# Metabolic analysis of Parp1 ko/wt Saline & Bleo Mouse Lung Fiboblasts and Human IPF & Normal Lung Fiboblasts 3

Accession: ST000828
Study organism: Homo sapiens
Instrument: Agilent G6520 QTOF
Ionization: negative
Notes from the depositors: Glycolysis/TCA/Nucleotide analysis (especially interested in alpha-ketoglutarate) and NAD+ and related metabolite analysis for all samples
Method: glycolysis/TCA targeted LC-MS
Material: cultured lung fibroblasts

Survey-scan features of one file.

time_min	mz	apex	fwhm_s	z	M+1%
2.88	728.551	1.1e4	34	-	-
2.88	871.688	4.3e3	32	1	54
2.89	498.928	5.7e3	9	1	11
2.96	865.502	6.7e4	12	1	53
2.96	867.514	3.6e4	12	1	44
2.96	729.552	6.0e3	32	-	-
2.96	319.117	4.2e3	15	-	-
2.98	841.502	2.6e4	12	1	53
2.98	843.516	1.4e4	13	1	52
2.98	727.538	1.3e4	33	-	-
3.01	699.497	1.7e4	15	-	-
3.01	839.486	7.8e3	13	1	53
3.01	302.065	6.1e3	26	1	18
3.01	709.487	3.7e3	14	1	51
3.03	819.517	8.1e4	14	1	49
3.03	817.502	4.1e4	13	1	47
3.03	821.531	4.0e4	16	1	42
3.03	701.523	2.4e4	32	1	41
3.03	675.495	1.1e4	15	1	33
3.03	134.047	9.3e3	27	-	-
3.03	266.089	3.4e3	28	-	-
3.04	673.480	2.4e4	15	1	43
3.04	815.486	4.2e3	14	-	-
3.06	791.514	1.1e4	12	-	-
3.06	193.070	5.2e3	32	-	-
3.06	685.483	4.9e3	15	1	49
3.08	253.092	7.6e3	33	1	14
3.08	326.109	7.2e3	25	-	-
3.08	687.497	6.4e3	17	-	-
3.09	659.466	7.6e3	15	1	44
3.09	661.479	5.2e3	18	1	41
3.11	217.023	3.9e3	9	-	-
3.13	464.313	6.0e3	13	-	-
3.14	588.461	6.9e3	14	-	-
3.14	602.449	4.9e3	15	1	36
3.19	480.308	2.4e4	13	1	30
3.19	279.038	1.9e4	32	-	-
3.19	524.276	6.8e3	12	1	35
3.19	462.297	5.2e3	13	-	-
3.19	526.291	3.1e3	13	1	31
3.21	574.450	1.1e4	16	1	36
3.21	618.475	7.3e3	16	1	38
3.21	281.036	6.7e3	22	1	16
3.21	217.027	4.1e3	5	-	-
3.23	436.282	2.1e4	13	1	24
3.24	421.225	9.7e4	11	1	22
3.24	243.062	3.1e4	33	1	13
3.24	604.460	1.5e4	16	1	37
3.24	500.276	9.1e3	13	1	29
3.26	478.293	8.6e3	13	-	-
3.28	793.502	1.7e5	17	1	48
3.28	795.516	9.0e4	19	1	42
3.28	465.303	8.3e4	13	1	32
3.28	797.530	3.5e4	20	1	42
3.29	590.446	6.3e3	15	1	34
3.31	217.024	4.2e3	7	-	-
3.33	773.531	6.6e4	27	-	-
3.33	452.277	2.3e4	15	1	27
3.34	769.502	1.3e5	16	1	46
3.34	767.497	2.4e4	16	1	48
3.36	771.515	5.5e4	26	-	-
3.38	762.525	4.3e3	13	-	-
3.38	759.518	3.2e3	17	-	-
3.39	747.517	7.2e5	15	1	43
3.39	745.502	4.9e5	14	1	45
3.39	733.501	7.3e3	15	1	42
3.41	743.488	2.1e4	15	-	-
3.41	744.503	1.0e4	11	-	-
3.41	293.178	5.3e3	13	1	17
3.41	761.543	4.4e3	16	-	-
3.41	735.514	3.2e3	14	-	-
3.43	719.486	2.5e5	14	1	40
3.44	721.501	2.8e5	15	1	43
3.44	717.474	1.1e4	13	1	43
3.48	693.469	3.0e4	15	1	38
3.48	707.487	3.4e3	16	1	43
3.49	279.161	3.3e3	16	1	23
3.51	339.199	1.1e4	13	1	24
3.53	265.147	1.3e4	13	1	16
3.59	325.183	2.3e4	14	1	21
3.59	367.356	8.6e3	16	1	27
3.66	390.266	3.1e3	13	-	-
3.68	311.168	2.6e4	14	1	20
3.68	365.341	1.6e4	15	1	27
3.69	242.077	8.1e3	34	-	-
3.69	339.325	5.9e3	16	-	-
3.69	171.056	4.4e3	30	-	-
3.71	363.325	4.9e3	16	1	35
3.74	388.251	5.1e3	14	1	26
3.78	337.309	1.2e4	14	1	26
3.78	297.152	1.0e4	14	1	17
3.79	359.294	1.1e4	13	1	23
3.81	335.294	4.3e3	17	1	24
3.83	357.278	9.0e3	16	1	30
3.86	355.263	8.3e3	14	1	34
3.86	362.236	3.4e3	16	-	-
3.88	311.294	1.3e4	17	1	24
3.88	333.277	1.1e4	16	1	20
3.88	134.047	4.7e3	21	-	-
3.89	217.029	1.3e4	64	-	-
3.93	331.263	9.0e4	17	1	24
3.93	309.279	4.2e4	18	1	21
3.93	215.032	3.7e4	62	-	-
3.93	297.278	8.6e3	18	1	23
3.93	207.069	8.3e3	370	-	-
3.93	89.024	6.0e3	56	-	-
3.94	367.234	3.7e3	19	-	-
3.98	507.295	6.8e3	18	1	38
3.98	365.218	6.6e3	20	-	-
4.01	327.232	3.1e5	18	1	23
4.01	329.247	1.5e5	18	1	22
4.03	307.263	2.8e4	19	1	24
4.03	463.325	7.9e3	19	-	-
4.04	363.209	1.1e4	20	-	-
4.04	379.249	5.9e3	20	1	30
4.04	295.263	5.0e3	21	1	26
4.04	113.023	4.2e3	63	-	-
4.04	509.313	3.1e3	18	1	38
4.04	216.036	3.1e3	60	-	-
4.06	283.264	8.2e5	20	1	20
4.09	341.211	4.8e3	21	-	-
4.09	484.298	3.3e3	19	-	-
4.13	305.247	8.9e4	20	1	20
4.14	339.208	1.2e4	19	1	26
4.14	483.294	1.0e4	19	-	-
4.16	303.233	6.3e5	19	1	21
4.18	910.551	6.4e3	23	-	-
4.19	461.310	7.7e3	20	1	32
4.21	281.248	8.8e5	19	1	19
4.21	911.562	9.1e3	23	-	-
4.21	270.251	4.4e3	19	-	-
4.21	869.551	4.3e3	21	-	-
4.23	888.561	1.2e4	25	-	-
4.23	909.548	1.2e4	24	-	-
4.23	317.224	5.0e3	20	-	-
4.23	913.577	4.0e3	26	1	53
4.24	377.236	4.4e3	19	-	-
4.26	201.022	4.2e4	14	1	11
4.26	881.517	4.1e4	21	1	54
4.28	885.549	2.6e5	23	1	49
4.28	883.532	5.8e4	20	1	47
4.28	301.216	5.1e4	18	1	21
4.28	269.248	2.3e4	21	-	-
4.28	912.567	4.4e3	25	-	-
4.28	459.294	4.3e3	17	1	31
4.28	855.502	4.1e3	19	1	52
4.28	871.545	3.8e3	24	1	56
4.28	121.064	3.2e3	15	-	-
4.29	857.517	7.1e4	21	1	52
4.31	315.213	3.2e3	13	1	23
4.33	279.233	4.5e5	18	1	19
4.33	861.547	1.5e4	22	1	45
4.36	435.294	9.6e3	17	-	-
4.36	267.232	9.4e3	18	1	21
4.38	255.232	1.6e6	18	1	17
4.38	351.219	1.1e4	18	1	25
4.39	277.216	3.0e4	17	1	20
4.39	835.531	1.3e4	26	1	47
4.39	310.147	9.8e3	34	-	-
4.41	833.517	1.5e4	24	-	-
4.46	131.089	7.7e3	35	-	-
4.46	834.520	7.3e3	24	-	-
4.49	253.217	2.6e5	17	1	17
4.49	251.201	7.0e3	18	1	19
4.51	187.006	8.8e3	13	-	-
4.53	130.086	1.0e5	37	-	-
4.53	241.217	2.1e4	20	1	19
4.53	249.184	4.1e3	20	1	18
4.54	347.258	1.0e4	16	1	28
4.56	343.227	3.6e4	17	1	25
4.56	345.241	1.5e4	19	1	28
4.59	511.301	7.8e3	21	1	26
4.63	555.271	3.3e4	21	1	31
4.64	227.201	8.6e4	19	1	16
4.68	509.287	2.8e4	23	1	27
4.68	532.275	3.1e3	24	-	-
4.73	172.990	6.3e4	16	1	7
4.73	531.271	9.5e3	22	-	-
4.73	323.256	3.9e3	21	1	25
4.74	319.227	2.5e5	21	1	22
4.74	321.240	2.0e4	23	1	20
4.74	225.185	8.7e3	22	-	-
4.74	357.204	7.2e3	22	1	23
4.79	355.203	1.8e4	23	1	23
4.79	508.275	4.6e3	24	-	-
4.79	322.245	3.9e3	18	-	-
4.84	507.271	1.6e4	25	-	-
4.84	484.275	1.1e4	24	1	27
4.84	318.214	6.0e3	22	-	-
4.88	157.036	5.4e3	33	-	-
4.88	223.169	3.2e3	20	1	20
4.89	483.271	4.5e4	25	-	-
4.89	317.211	2.7e4	21	-	-
4.89	299.257	1.5e4	24	1	22
4.91	321.043	1.1e4	18	1	19
4.91	213.185	5.6e3	27	1	17
4.96	88.040	7.4e3	53	-	-
4.98	481.255	6.5e3	24	1	29
5.01	299.201	5.2e3	21	-	-
5.01	331.203	3.2e3	18	1	27
5.03	199.169	1.9e4	26	1	16
5.04	295.227	4.2e4	24	1	20
5.04	297.241	3.9e3	23	1	21
5.08	377.084	8.7e3	122	-	-
5.09	188.986	3.5e4	14	1	8
5.11	125.019	3.3e3	39	-	-
5.13	248.972	8.0e3	170	-	-
5.14	179.055	6.4e4	70	-	-
5.18	244.137	5.6e3	25	-	-
5.21	180.059	4.8e3	68	-	-
5.24	239.076	2.6e4	74	1	12
5.26	291.168	4.7e3	26	-	-
5.31	196.074	6.9e3	47	-	-
5.31	584.244	3.2e3	26	-	-
5.34	198.072	3.1e3	35	-	-
5.36	146.081	2.4e4	48	1	9
5.36	387.165	9.4e3	31	1	17
5.36	161.045	3.9e3	73	-	-
5.38	116.071	2.7e4	39	-	-
5.39	220.118	1.9e4	47	1	14
5.44	453.176	3.2e3	52	-	-
5.46	59.014	6.9e3	123	-	-
5.48	171.138	5.7e3	45	1	13
5.48	277.179	3.2e3	22	-	-
5.49	153.018	1.9e4	19	-	-
5.61	373.173	6.8e3	32	-	-
5.68	710.278	7.0e3	49	-	-
5.71	317.119	1.3e4	71	-	-
5.71	114.055	1.1e4	45	-	-
5.71	371.159	3.7e3	33	-	-
5.73	293.075	5.3e3	91	-	-
5.78	573.217	5.6e3	54	-	-
5.84	316.116	1.1e5	71	-	-
5.84	243.082	7.8e3	82	1	22
5.86	157.122	8.8e3	54	-	-
5.86	808.274	3.1e3	50	-	-
5.88	421.173	7.4e3	29	1	25
5.89	171.006	7.6e3	79	-	-
5.96	164.071	3.9e4	33	-	-
5.98	292.071	5.1e4	88	-	-
5.99	549.173	8.2e3	70	-	-
6.01	806.274	7.3e3	59	-	-
6.01	168.042	3.7e3	80	-	-
6.03	294.069	1.6e4	93	1	11
6.04	203.082	1.8e4	29	1	15
6.04	165.074	4.3e3	37	-	-
6.08	318.101	6.7e3	48	-	-
6.09	242.079	9.0e4	78	-	-
6.09	460.183	4.2e3	28	-	-
6.11	379.082	3.4e3	124	-	-
6.18	282.083	1.5e4	50	-	-
6.19	405.145	3.6e3	33	-	-
6.26	213.006	3.1e3	21	-	-
6.31	212.001	2.6e4	20	-	-
6.34	318.095	5.5e3	25	-	-
6.38	148.043	1.1e4	44	1	11
6.58	222.134	4.1e3	111	-	-
6.64	136.891	4.7e3	100	-	-
6.79	345.142	6.2e3	34	-	-
6.84	247.040	4.2e3	70	-	-
6.88	134.894	1.0e4	144	-	-
6.89	130.051	5.0e3	52	-	-
6.91	143.107	5.0e3	49	-	-
7.03	599.318	3.5e4	27	-	-
7.11	600.322	1.0e4	29	-	-
7.13	379.247	4.4e3	42	-	-
7.13	621.296	3.1e3	28	-	-
7.18	392.134	5.1e3	32	1	20
7.23	619.287	2.3e4	27	1	33
7.23	329.189	1.2e4	27	1	20
7.23	597.302	7.4e3	26	-	-
7.26	135.031	2.3e5	35	1	7
7.33	213.113	4.8e3	26	-	-
7.38	387.193	2.4e4	38	-	-
7.38	414.211	1.5e4	19	-	-
7.38	572.292	3.2e3	16	1	29
7.39	572.290	3.5e3	34	1	27
7.43	388.196	5.4e3	38	-	-
7.43	415.215	4.0e3	18	1	31
7.46	571.287	1.2e4	30	-	-
7.46	175.094	3.3e3	16	-	-
7.51	333.206	9.3e3	40	1	22
7.53	315.195	7.4e3	37	-	-
7.53	864.573	3.5e3	38	-	-
7.54	389.193	9.1e3	41	1	25
7.54	353.229	6.3e3	46	-	-
7.56	351.217	7.6e4	34	1	22
7.76	834.528	1.3e5	29	1	50
7.76	175.042	1.1e4	366	-	-
7.79	836.542	9.6e4	25	1	45
7.79	182.012	6.1e3	31	-	-
7.81	838.558	6.7e4	24	1	45
7.81	832.512	5.8e3	22	1	52
7.89	810.528	1.8e5	20	1	48
7.89	842.589	4.6e3	25	1	59
7.89	171.102	3.3e3	45	-	-
7.93	812.541	7.4e4	22	1	42
7.94	808.511	1.4e4	21	1	47
7.94	806.496	1.1e4	22	1	50
8.04	816.572	5.3e3	24	1	44
8.06	782.496	1.2e4	20	1	48
8.08	788.544	1.6e5	20	1	44
8.08	784.510	6.5e3	22	-	-
8.08	419.222	4.0e3	30	-	-
8.09	115.076	5.6e3	33	-	-
8.11	786.527	5.5e4	20	1	47
8.11	383.242	1.9e4	31	1	23
8.13	791.552	4.8e3	22	-	-
8.14	173.093	4.6e3	59	-	-
8.23	760.511	3.8e4	23	1	45
8.29	758.495	7.0e3	24	1	48
8.38	242.176	6.6e3	23	-	-
8.41	732.480	8.4e3	25	1	45
8.48	536.154	3.3e3	26	-	-
8.49	734.494	5.4e3	31	1	43
8.49	515.285	5.2e3	28	1	33
8.59	573.108	3.4e3	23	-	-
8.61	535.152	1.3e4	24	-	-
8.61	482.118	3.6e3	54	-	-
8.63	267.073	3.0e5	32	1	12
8.63	303.049	3.2e4	33	1	13
8.63	514.282	1.6e4	29	-	-
8.63	483.115	1.4e4	55	-	-
8.63	541.134	3.4e3	51	-	-
8.68	539.136	8.3e3	53	-	-
8.69	180.066	3.2e4	25	1	11
8.69	484.118	3.1e3	53	-	-
8.74	353.232	7.6e3	26	-	-
8.76	389.208	5.7e3	18	1	26
8.78	247.040	5.3e3	25	1	15
8.84	392.087	1.7e4	20	1	16
8.93	629.177	3.9e3	34	1	49
8.99	628.174	1.5e4	34	-	-
9.13	250.023	7.6e3	28	-	-
9.14	125.009	5.0e4	28	-	-
9.14	876.090	2.2e4	26	1	26
9.14	251.018	1.1e4	26	-	-
9.14	79.957	7.6e3	30	-	-
9.14	1062.611	6.2e3	21	1	48
9.14	1124.621	4.3e3	22	1	104
9.16	126.003	7.0e4	28	-	-
9.16	999.108	2.1e4	24	1	32
9.18	249.021	1.0e5	27	-	-
9.18	1186.628	6.8e3	21	1	116
9.19	124.007	1.6e6	28	-	-
9.19	874.093	6.2e4	26	1	25
9.19	749.078	5.0e4	29	1	24
9.19	624.064	2.7e4	30	-	-
9.19	1124.122	2.0e4	22	1	58
9.19	1061.612	6.0e3	22	-	-
9.19	878.088	4.2e3	26	-	-
9.21	499.049	7.4e4	30	1	15
9.21	1001.106	9.1e3	24	-	-
9.21	374.036	7.8e3	29	1	14
9.21	1187.128	4.5e3	21	1	105
9.21	1062.108	3.7e3	23	1	91
9.23	626.061	8.0e3	28	-	-
9.23	190.053	3.6e3	31	1	15
9.24	752.077	3.7e3	28	-	-
9.26	625.066	4.9e3	30	-	-
9.44	166.017	1.2e4	33	1	7
9.48	369.227	7.6e3	42	-	-
9.49	537.004	3.4e3	29	-	-
9.53	271.003	6.7e3	35	-	-
9.54	286.977	6.1e3	34	-	-
9.59	248.972	7.4e3	70	-	-
9.61	469.099	1.5e4	55	1	18
9.63	118.050	1.5e4	23	-	-
9.64	174.088	1.6e4	27	-	-
9.64	468.102	4.0e3	52	-	-
9.66	131.082	1.5e4	27	1	7
9.86	128.036	7.8e3	35	-	-
9.93	145.061	2.6e5	31	1	7
9.93	127.050	2.3e4	31	-	-
10.04	365.134	3.2e3	29	-	-
10.11	134.894	1.0e4	92	-	-
10.11	125.000	3.3e3	7	-	-
10.16	136.891	3.9e3	93	-	-
10.28	217.003	3.7e3	184	-	-
10.28	124.997	3.2e3	10	-	-
10.38	896.015	4.6e3	4	1	19
10.53	465.102	3.4e3	22	-	-
10.69	154.061	3.0e4	30	1	9
10.69	429.107	3.4e3	21	-	-
10.71	215.050	9.0e3	26	-	-
10.73	701.189	1.5e4	33	1	30
10.73	451.085	5.3e3	17	1	17
10.74	113.035	6.5e3	28	-	-
10.76	214.048	1.3e5	24	-	-
10.76	140.011	6.5e3	25	-	-
10.76	274.008	6.2e3	8	-	-
10.79	572.297	3.4e3	14	1	36
10.81	272.006	1.9e4	21	-	-
10.83	524.297	2.9e4	13	1	27
10.83	114.020	3.8e3	27	-	-
10.84	131.045	3.9e4	27	-	-
10.84	274.006	6.4e3	19	-	-
10.84	570.281	4.4e3	14	1	35
10.84	329.964	4.3e3	19	1	13
10.88	247.040	2.8e4	47	1	14
